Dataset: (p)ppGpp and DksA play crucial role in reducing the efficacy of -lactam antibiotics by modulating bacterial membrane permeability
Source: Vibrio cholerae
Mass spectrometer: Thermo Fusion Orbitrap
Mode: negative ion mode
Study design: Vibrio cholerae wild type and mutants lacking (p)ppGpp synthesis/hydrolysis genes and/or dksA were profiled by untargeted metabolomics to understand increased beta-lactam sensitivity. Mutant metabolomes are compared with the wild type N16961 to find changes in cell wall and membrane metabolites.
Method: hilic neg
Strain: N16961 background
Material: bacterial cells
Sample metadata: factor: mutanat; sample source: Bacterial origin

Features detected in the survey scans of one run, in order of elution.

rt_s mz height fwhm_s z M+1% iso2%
269 336.0952 5.0e3 32 - - -
271 262.0489 2.1e4 39 - - -
271 439.9786 1.6e4 14 - - -
273 147.0450 4.3e4 43 - - -
273 220.0827 4.0e4 48 - - -
273 212.0905 8.9e3 55 - - -
273 453.9942 6.5e3 7 - - -
273 113.0606 6.3e3 12 - - -
274 366.1043 8.4e3 16 - - -
274 451.1350 6.3e3 16 - - -
274 355.1092 6.0e3 25 - - -
274 100.0402 6.0e3 59 - - -
274 561.8410 5.5e3 11 - - -
276 345.0802 3.5e4 32 - - -
276 135.0297 2.9e4 25 - - -
276 390.0825 2.8e4 39 - - -
276 719.4877 2.7e4 16 1 54 -
276 319.0584 2.4e4 9 - - -
276 412.0910 2.3e4 9 - - -
276 469.9207 2.2e4 34 - - -
276 414.0879 1.7e4 9 - - -
276 689.7216 1.5e4 28 - - -
276 449.9524 1.4e4 34 - - -
276 175.0247 1.4e4 16 - - -
276 543.8535 1.2e4 34 - - -
276 398.1305 1.2e4 16 - - -
276 133.0154 9.1e3 16 - - -
276 175.0611 8.9e3 50 - - -
276 613.7916 7.9e3 32 - - -
276 693.7161 7.6e3 36 - - -
276 466.9298 6.4e3 27 - - -
276 524.7996 6.3e3 16 - - -
276 527.8795 6.1e3 32 - - -
276 486.0236 5.1e3 32 - - -
278 528.1351 5.8e4 18 1 17 -
278 218.1034 5.5e4 9 - - -
278 217.1194 3.7e4 14 - - -
278 491.0938 3.4e4 11 - - -
278 269.0547 3.3e4 7 - - -
278 127.0399 2.7e4 21 - - -
278 155.0097 2.7e4 9 - - -
278 161.0454 2.7e4 41 - - -
278 586.1421 2.5e4 11 - - -
278 468.8382 2.2e4 18 - - -
278 745.5033 2.0e4 12 1 30 -
278 171.0298 1.9e4 12 - - -
278 365.2465 1.9e4 11 - - -
278 374.2451 1.7e4 16 - - -
278 152.9957 1.7e4 16 - - -
278 329.1526 1.6e4 12 - - -
278 395.9882 1.5e4 30 - - -
278 344.9685 1.5e4 11 - - -
278 691.7188 1.2e4 34 - - -
278 717.4718 1.2e4 16 1 47 -
278 207.0510 1.1e4 12 - - -
278 257.0565 1.1e4 12 - - -
278 132.9000 1.1e4 28 - - -
278 244.1304 1.1e4 9 - - -
278 540.7737 9.4e3 14 - - -
278 239.0666 9.3e3 21 - - -
278 288.1566 8.9e3 7 - - -
278 231.0277 8.6e3 19 - - -
278 378.9317 8.4e3 12 - - -
278 326.1103 8.0e3 46 - - -
278 544.7680 7.1e3 21 - - -
278 526.7970 6.2e3 16 - - -
278 151.0261 6.0e3 12 - - -
278 687.7241 5.8e3 12 - - -
278 488.0206 5.6e3 28 - - -
278 140.0352 5.5e3 12 - - -
278 117.0555 5.0e3 12 - - -
280 392.9085 3.4e4 14 - - -
280 280.1040 3.3e4 46 - - -
280 394.9056 3.0e4 16 - - -
280 303.0020 2.6e4 16 - - -
280 466.1333 2.6e4 14 - - -
280 343.0202 2.1e4 19 - - -
280 466.8410 1.9e4 18 - - -
280 542.7710 1.2e4 18 - - -
280 602.9827 1.2e4 12 - - -
280 470.8355 1.1e4 18 - - -
280 751.9300 1.1e4 21 - - -
280 566.0909 1.1e4 21 - - -
280 376.9346 1.0e4 16 - - -
280 450.8671 1.0e4 12 - - -
280 327.0465 1.0e4 14 - - -
280 357.0011 9.8e3 9 - - -
280 304.9990 8.8e3 16 - - -
280 302.0069 8.1e3 30 - - -
280 300.0090 8.0e3 51 - - -
280 660.0268 7.9e3 9 - - -
280 825.8628 7.7e3 16 - - -
280 616.7034 7.7e3 12 - - -
280 452.2783 7.4e3 11 - - -
280 422.3279 7.2e3 7 - - -
280 345.9950 7.0e3 14 - - -
280 396.9029 6.8e3 21 - - -
280 735.9561 5.8e3 11 - - -
280 136.8929 5.2e3 21 - - -
281 602.0679 3.4e4 19 1 21 48
281 339.2001 3.4e4 16 1 24 -
281 417.3224 2.8e4 21 1 22 -
281 529.0499 2.1e4 14 - - -
281 676.0003 2.1e4 19 - - -
281 677.9974 1.8e4 19 - - -
281 375.2753 1.5e4 19 - - -
281 452.8642 8.8e3 18 - - -
281 749.9329 8.1e3 18 - - -
281 189.0404 6.0e3 14 - - -
281 212.0751 5.6e3 18 - - -
281 163.0400 4.7e3 30 - - -
283 228.0645 3.5e4 43 - - -
283 329.0047 1.5e4 16 - - -
283 143.0348 1.4e4 32 - - -
283 213.0172 1.2e4 25 - - -
283 413.1792 5.8e3 18 - - -
285 401.0259 2.8e4 11 - - -
285 149.0454 1.5e4 28 - - -
285 160.0614 1.1e4 19 - - -
285 173.0753 1.0e4 7 - - -
285 176.9750 9.5e3 12 - - -
285 474.9584 8.9e3 12 - - -
285 131.0842 8.4e3 43 - - -
285 599.8152 7.8e3 34 - - -
285 224.1657 6.1e3 80 - - -
285 93.0092 5.8e3 44 - - -
287 400.1111 6.1e4 12 1 15 -
287 190.9519 4.9e4 12 - - -
287 273.0021 4.4e4 7 - - -
287 338.1095 3.7e4 14 - - -
287 474.0437 3.2e4 14 - - -
287 174.9779 2.3e4 12 - - -
287 438.0671 2.1e4 16 - - -
287 228.9079 2.1e4 12 - - -
287 257.0280 1.8e4 9 - - -
287 277.8610 1.7e4 27 - - -
287 547.9763 1.6e4 14 - - -
287 549.9735 1.4e4 11 - - -
287 238.9367 1.3e4 11 - - -
287 297.0829 1.0e4 7 - - -
287 476.0409 8.7e3 12 - - -
287 230.9052 7.5e3 23 - - -
287 286.8665 7.2e3 9 - - -
287 201.9969 6.8e3 7 - - -
287 585.9327 6.5e3 18 - - -
287 478.0387 6.4e3 12 - - -
287 283.3497 5.5e3 14 - - -
287 280.8276 5.2e3 18 - - -
287 551.9711 4.8e3 12 - - -
289 279.8580 1.7e4 23 - - -
289 192.9489 1.6e4 12 - - -
289 242.0520 1.4e4 35 - - -
289 117.0350 1.2e4 9 - - -
289 511.9996 9.1e3 16 - - -
289 363.1201 5.7e3 14 - - -
290 178.0370 4.7e3 20 - - -
292 283.0818 5.9e4 28 - - -
292 364.0877 2.0e4 21 - - -
292 489.9055 1.2e4 36 - - -
292 376.0199 8.7e3 44 - - -
292 788.9718 8.2e3 16 - - -
292 601.8120 5.9e3 23 - - -
292 492.9452 5.6e3 11 - - -
292 406.9494 5.5e3 34 - - -
292 382.8865 5.5e3 55 - - -
294 467.9235 5.9e4 34 1 12 -
294 565.1764 4.9e4 16 1 25 -
294 150.0420 4.7e4 30 - - -
294 675.0858 3.1e4 20 1 22 75
294 340.0431 2.4e4 21 - - -
294 751.0153 1.9e4 30 - - -
294 541.8564 1.9e4 36 - - -
294 539.8592 1.7e4 20 - - -
294 328.0901 1.6e4 21 - - -
294 350.0720 1.6e4 21 - - -
294 603.1332 1.5e4 12 - - -
294 713.0419 1.4e4 9 - - -
294 615.7889 1.4e4 20 - - -
294 464.0230 1.3e4 14 - - -
294 451.9496 1.3e4 34 - - -
294 525.8822 1.0e4 32 - - -
294 450.0074 1.0e4 28 - - -
294 617.7861 1.0e4 36 - - -
294 342.0402 9.5e3 30 - - -
294 898.8809 9.5e3 27 - - -
294 625.1974 9.5e3 14 - - -
294 133.0152 9.0e3 16 - - -
294 824.9486 9.0e3 14 - - -
294 453.9943 8.9e3 20 - - -
294 753.0125 8.8e3 18 - - -
294 715.0386 7.8e3 14 - - -
294 433.9444 7.5e3 14 - - -
294 822.9505 7.2e3 12 - - -
294 139.9754 6.8e3 23 - - -
294 537.9558 6.1e3 7 - - -
294 823.6105 6.1e3 12 - - -
294 839.5843 6.0e3 9 - - -
294 372.9885 5.7e3 18 - - -
294 124.0015 5.0e3 29 - - -
296 465.9264 6.0e4 34 - - -
296 429.9497 3.2e4 23 - - -
296 505.8795 3.2e4 37 - - -
296 503.8823 2.7e4 36 - - -
296 431.9469 2.4e4 34 - - -
296 639.1091 2.0e4 30 - - -
296 749.0182 1.9e4 25 - - -
296 487.9084 1.5e4 21 - - -
296 579.8121 1.5e4 21 - - -
296 413.9758 1.3e4 34 - - -
296 507.8768 1.3e4 37 - - -
296 577.8149 1.0e4 16 - - -
296 581.8094 9.3e3 34 - - -
296 641.1061 9.3e3 16 - - -
296 415.9730 8.9e3 32 - - -
296 230.0671 8.3e3 9 - - -
296 677.0649 7.9e3 14 - - -
296 673.7474 7.2e3 36 - - -
296 561.8409 6.3e3 12 - - -
296 108.0213 6.1e3 7 - - -
296 282.0245 6.1e3 7 - - -
296 378.0170 4.9e3 14 - - -
297 523.8850 7.8e3 32 - - -
297 563.8381 7.7e3 18 - - -
297 675.7447 6.3e3 34 - - -
297 491.9030 6.0e3 11 - - -
297 93.0344 5.5e3 36 - - -
299 362.7964 6.4e3 11 - - -
299 619.7837 5.5e3 25 - - -
301 340.8144 7.6e3 41 - - -
301 154.0369 7.0e3 99 - - -
301 376.7732 6.9e3 43 - - -
301 510.6618 6.8e3 36 - - -
301 187.8610 6.4e3 9 - - -
301 264.8847 5.4e3 34 - - -
303 244.0828 4.1e4 16 - - -
303 113.0243 2.0e4 80 - - -
303 302.8405 1.5e4 23 - - -
303 304.8378 1.3e4 23 - - -
303 201.1245 1.2e4 9 - - -
303 274.1412 1.2e4 13 - - -
303 382.1389 8.9e3 14 - - -
303 157.0141 8.9e3 29 - - -
303 201.9969 8.4e3 25 - - -
303 187.1088 8.0e3 21 - - -
303 436.7290 7.2e3 32 - - -
303 137.9178 7.1e3 57 - - -
303 708.3520 6.6e3 34 - - -
303 528.6331 6.5e3 11 - - -
303 290.8405 6.4e3 23 - - -
303 216.9446 6.3e3 27 - - -
303 462.5921 5.8e3 11 - - -
303 408.9466 5.1e3 11 - - -
303 512.6590 5.0e3 18 - - -
305 452.7030 1.1e4 11 - - -
305 286.8666 7.6e3 28 - - -
305 454.7004 6.5e3 34 - - -
305 104.9537 4.8e3 23 - - -
306 127.0399 2.8e4 9 - - -
306 686.1422 1.9e4 11 1 25 -
306 378.7704 1.0e4 36 - - -
306 121.9439 9.2e3 43 - - -
306 325.1156 9.1e3 11 - - -
306 415.2201 6.5e3 21 - - -
306 745.5032 6.5e3 18 - - -
306 123.0562 5.2e3 18 - - -
308 281.0362 4.0e4 7 - - -
308 119.9468 2.5e4 48 - - -
308 243.0624 2.4e4 7 - - -
308 265.1481 2.3e4 9 - - -
308 145.0505 2.3e4 18 - - -
308 482.5595 2.1e4 37 - - -
308 434.2663 2.0e4 145 - - -
308 171.0298 1.8e4 9 - - -
308 223.0015 1.5e4 11 - - -
308 310.0701 1.2e4 25 - - -
308 296.9341 1.1e4 11 - - -
308 478.5650 9.6e3 39 - - -
308 340.2035 9.2e3 14 - - -
308 164.8380 8.6e3 23 - - -
308 486.5542 7.3e3 41 - - -
308 474.2218 7.2e3 16 - - -
308 146.9658 7.0e3 43 - - -
308 177.8447 6.6e3 36 - - -
308 388.6582 6.6e3 23 - - -
308 359.7160 6.5e3 21 - - -
308 221.9706 6.4e3 18 - - -
308 185.0567 6.2e3 13 - - -
308 524.5448 5.6e3 12 - - -
308 221.8425 5.2e3 16 - - -
308 375.2485 4.7e3 14 - - -
310 258.7643 6.1e4 39 - - -
310 255.8222 5.8e4 23 - - -
310 153.8685 5.2e4 60 - - -
310 256.7672 4.3e4 48 - - -
310 173.0091 3.6e4 76 - - -
310 330.6999 3.6e4 46 - - -
310 164.8392 3.4e4 12 - - -
310 182.8345 3.3e4 44 - - -
310 155.8655 3.2e4 64 - - -
310 146.0457 2.7e4 9 - - -
310 408.6269 2.3e4 37 - - -
310 336.6915 2.3e4 37 - - -
310 406.6297 2.1e4 25 - - -
310 259.8163 1.9e4 25 - - -
310 247.0404 1.8e4 21 - - -
310 484.5567 1.7e4 44 - - -
310 204.0336 1.7e4 11 - - -
310 208.9346 1.7e4 18 - - -
310 466.5851 1.7e4 36 - - -
310 540.5177 1.5e4 37 - - -
310 392.6527 1.3e4 25 - - -
310 556.4920 1.3e4 37 - - -
310 464.5877 1.2e4 27 - - -
310 410.6241 1.2e4 37 - - -
310 554.4948 1.1e4 25 - - -
310 404.6325 1.1e4 25 - - -
310 690.3806 1.1e4 41 - - -
310 542.5151 1.1e4 43 - - -
310 688.3836 1.1e4 43 - - -
310 468.5826 1.0e4 41 - - -
310 616.4481 9.0e3 36 - - -
310 167.8366 8.9e3 25 - - -
310 261.8926 8.7e3 32 - - -
310 986.1113 8.7e3 23 - - -
310 394.6501 8.6e3 43 - - -
310 706.3548 8.4e3 25 - - -
310 166.8605 8.3e3 32 - - -
310 154.8686 8.2e3 44 - - -
310 632.4221 8.1e3 18 - - -
310 704.3575 8.0e3 41 - - -
310 155.9110 7.7e3 28 - - -
310 988.1085 7.4e3 20 - - -
310 219.8455 7.0e3 21 - - -
310 157.8626 6.4e3 14 - - -
310 676.4043 6.3e3 16 - - -
310 990.1058 6.0e3 18 - - -
310 326.1108 5.9e3 46 - - -
310 95.0249 5.5e3 27 - - -
310 618.4454 5.4e3 30 - - -
310 156.8657 5.0e3 14 - - -
312 173.0567 2.4e4 18 - - -
312 217.1194 1.9e4 16 - - -
312 96.9219 1.3e4 50 - - -
312 538.5210 1.1e4 37 - - -
312 692.3780 1.0e4 25 - - -
312 298.1774 1.0e4 20 - - -
312 388.6638 6.3e3 50 - - -
312 179.8418 6.3e3 23 - - -
312 263.8896 6.1e3 28 - - -
312 764.3136 5.9e3 20 - - -
312 970.1372 5.5e3 12 - - -
312 178.9429 5.4e3 23 - - -
312 338.6890 5.4e3 23 - - -
314 227.1402 2.6e4 9 - - -
314 221.9764 2.5e4 21 - - -
314 91.0035 2.3e4 78 - - -
314 187.0098 1.9e4 51 - - -
314 246.0209 1.4e4 18 - - -
314 310.9942 1.3e4 60 - - -
314 232.0052 1.1e4 18 - - -
314 223.9735 1.0e4 16 - - -
314 106.0409 9.4e3 121 - - -
314 143.9155 8.8e3 41 - - -
314 672.4100 6.5e3 32 - - -
314 300.8692 6.0e3 9 - - -
314 526.5414 5.1e3 16 - - -
314 230.0470 4.7e3 12 - - -
315 258.1461 3.7e4 12 - - -
315 311.0999 2.1e4 20 - - -
315 240.7933 1.7e4 37 - - -
315 206.0024 1.1e4 18 - - -
315 209.0667 9.8e3 23 - - -
315 630.4248 9.1e3 32 - - -
315 152.9365 8.6e3 43 - - -
315 674.4069 7.8e3 41 - - -
315 229.0485 7.4e3 14 - - -
315 598.4773 6.8e3 34 - - -
315 972.1336 6.4e3 25 - - -
315 560.4868 6.4e3 36 - - -
315 144.8695 6.2e3 11 - - -
315 380.8894 5.7e3 25 - - -
315 702.3600 5.6e3 25 - - -
315 526.6357 5.3e3 16 - - -
315 136.0403 5.1e3 16 - - -
315 218.9598 4.9e3 18 - - -
317 181.0717 4.7e4 11 - - -
317 299.0111 2.0e4 12 - - -
317 372.9437 9.2e3 9 - - -
317 282.8089 8.2e3 35 - - -
317 140.9860 7.6e3 176 - - -
317 213.1245 7.6e3 27 - - -
317 188.9717 7.1e3 44 - - -
317 316.7283 6.8e3 14 - - -
317 292.8378 5.2e3 16 - - -
317 634.4197 5.0e3 21 - - -
319 160.8435 1.3e4 37 - - -
319 92.0252 7.5e3 110 - - -
319 108.0215 7.4e3 52 - - -
319 372.6897 7.1e3 25 - - -
319 316.1516 6.5e3 12 - - -
